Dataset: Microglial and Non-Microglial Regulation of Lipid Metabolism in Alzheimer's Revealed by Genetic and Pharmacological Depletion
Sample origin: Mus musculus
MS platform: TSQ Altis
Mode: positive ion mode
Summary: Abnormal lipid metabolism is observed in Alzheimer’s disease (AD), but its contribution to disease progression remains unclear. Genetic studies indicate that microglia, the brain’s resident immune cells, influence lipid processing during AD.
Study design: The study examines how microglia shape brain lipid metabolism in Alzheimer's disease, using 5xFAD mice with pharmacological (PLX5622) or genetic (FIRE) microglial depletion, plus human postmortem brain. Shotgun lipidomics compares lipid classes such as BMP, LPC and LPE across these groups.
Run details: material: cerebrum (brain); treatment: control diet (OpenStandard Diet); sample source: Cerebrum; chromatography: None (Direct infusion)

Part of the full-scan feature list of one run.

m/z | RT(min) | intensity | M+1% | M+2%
719.6 | 0.05 | 1.1e6 | 66 | -
947.7 | 0.05 | 6.1e5 | 40 | -
732.4 | 0.07 | 3.4e6 | 58 | -
577.3 | 0.07 | 1.7e6 | - | -
750.5 | 0.07 | 1.5e6 | 70 | -
786.7 | 0.07 | 1.3e6 | - | -
523.3 | 0.07 | 1.3e6 | - | -
721.5 | 0.07 | 1.3e6 | - | -
579.4 | 0.07 | 1.2e6 | 56 | -
578.3 | 0.07 | 1.1e6 | - | -
541.1 | 0.07 | 1.1e6 | - | -
836.6 | 0.07 | 1.0e6 | - | -
749.6 | 0.07 | 1.0e6 | - | -
776.5 | 0.07 | 9.8e5 | - | -
518.4 | 0.07 | 9.8e5 | - | -
729.6 | 0.07 | 9.7e5 | - | -
714.3 | 0.07 | 9.5e5 | - | -
837.7 | 0.07 | 9.3e5 | - | -
748.5 | 0.07 | 9.1e5 | - | -
747.5 | 0.07 | 8.8e5 | - | -
727.6 | 0.07 | 8.8e5 | - | -
563.4 | 0.07 | 8.6e5 | - | -
565.6 | 0.07 | 7.9e5 | - | -
777.6 | 0.07 | 7.9e5 | 76 | -
728.6 | 0.07 | 7.8e5 | - | -
539.3 | 0.07 | 7.7e5 | - | -
843.7 | 0.07 | 7.4e5 | - | -
897.8 | 0.07 | 6.9e5 | 61 | -
970.7 | 0.07 | 6.8e5 | 86 | -
514.3 | 0.07 | 6.6e5 | - | -
863.7 | 0.07 | 6.5e5 | - | -
652.5 | 0.07 | 6.3e5 | - | -
857.7 | 0.07 | 6.3e5 | - | -
821.7 | 0.07 | 6.2e5 | - | -
831.7 | 0.07 | 6.1e5 | - | -
845.7 | 0.07 | 5.9e5 | - | -
856.8 | 0.07 | 5.7e5 | - | -
851.7 | 0.07 | 4.8e5 | - | -
875.6 | 0.07 | 4.6e5 | 85 | -
907.8 | 0.07 | 4.2e5 | 89 | -
905.7 | 0.07 | 3.9e5 | - | -
872.7 | 0.07 | 3.9e5 | 87 | -
946.8 | 0.07 | 3.8e5 | - | -
909.8 | 0.07 | 3.8e5 | 83 | -
949.7 | 0.07 | 3.4e5 | 60 | -
927.8 | 0.07 | 3.4e5 | - | -
957.4 | 0.07 | 3.0e5 | - | -
924.5 | 0.07 | 2.8e5 | - | -
985.4 | 0.07 | 2.4e5 | - | -
936.6 | 0.07 | 2.1e5 | - | -
674.4 | 0.08 | 7.4e6 | 46 | 18
810.6 | 0.08 | 2.1e6 | - | -
545.4 | 0.08 | 2.1e6 | - | -
806.6 | 0.08 | 1.8e6 | - | -
544.3 | 0.08 | 1.7e6 | - | -
517.4 | 0.08 | 1.6e6 | - | -
593.3 | 0.08 | 1.6e6 | 50 | -
501.3 | 0.08 | 1.5e6 | - | -
558.3 | 0.08 | 1.5e6 | - | -
551.4 | 0.08 | 1.5e6 | 56 | -
589.4 | 0.08 | 1.4e6 | 54 | -
601.5 | 0.08 | 1.4e6 | 49 | -
617.4 | 0.08 | 1.3e6 | 61 | -
688.5 | 0.08 | 1.3e6 | - | -
525.3 | 0.08 | 1.3e6 | - | -
611.4 | 0.08 | 1.3e6 | 47 | -
561.4 | 0.08 | 1.3e6 | - | -
629.5 | 0.08 | 1.3e6 | - | -
547.4 | 0.08 | 1.3e6 | - | -
572.5 | 0.08 | 1.3e6 | - | -
677.5 | 0.08 | 1.3e6 | 56 | -
808.6 | 0.08 | 1.2e6 | 72 | -
509.3 | 0.08 | 1.2e6 | 54 | -
689.5 | 0.08 | 1.2e6 | 46 | -
512.4 | 0.08 | 1.2e6 | - | -
645.5 | 0.08 | 1.2e6 | - | -
567.4 | 0.08 | 1.2e6 | - | -
731.6 | 0.08 | 1.2e6 | - | -
569.4 | 0.08 | 1.1e6 | - | -
633.5 | 0.08 | 1.1e6 | 54 | -
575.5 | 0.08 | 1.1e6 | 51 | -
553.3 | 0.08 | 1.1e6 | - | -
625.3 | 0.08 | 1.1e6 | - | -
595.4 | 0.08 | 1.1e6 | - | -
533.3 | 0.08 | 1.1e6 | 52 | -
521.3 | 0.08 | 1.0e6 | - | -
581.3 | 0.08 | 1.0e6 | - | -
685.4 | 0.08 | 1.0e6 | - | -
549.3 | 0.08 | 1.0e6 | - | -
562.4 | 0.08 | 1.0e6 | - | -
763.6 | 0.08 | 9.9e5 | - | -
663.5 | 0.08 | 9.9e5 | 47 | -
557.3 | 0.08 | 9.8e5 | - | -
613.4 | 0.08 | 9.7e5 | - | -
522.3 | 0.08 | 9.6e5 | - | -
657.5 | 0.08 | 9.6e5 | 64 | -
526.3 | 0.08 | 9.6e5 | - | -
615.4 | 0.08 | 9.5e5 | - | -
503.3 | 0.08 | 9.4e5 | - | -
585.3 | 0.08 | 9.2e5 | 51 | -
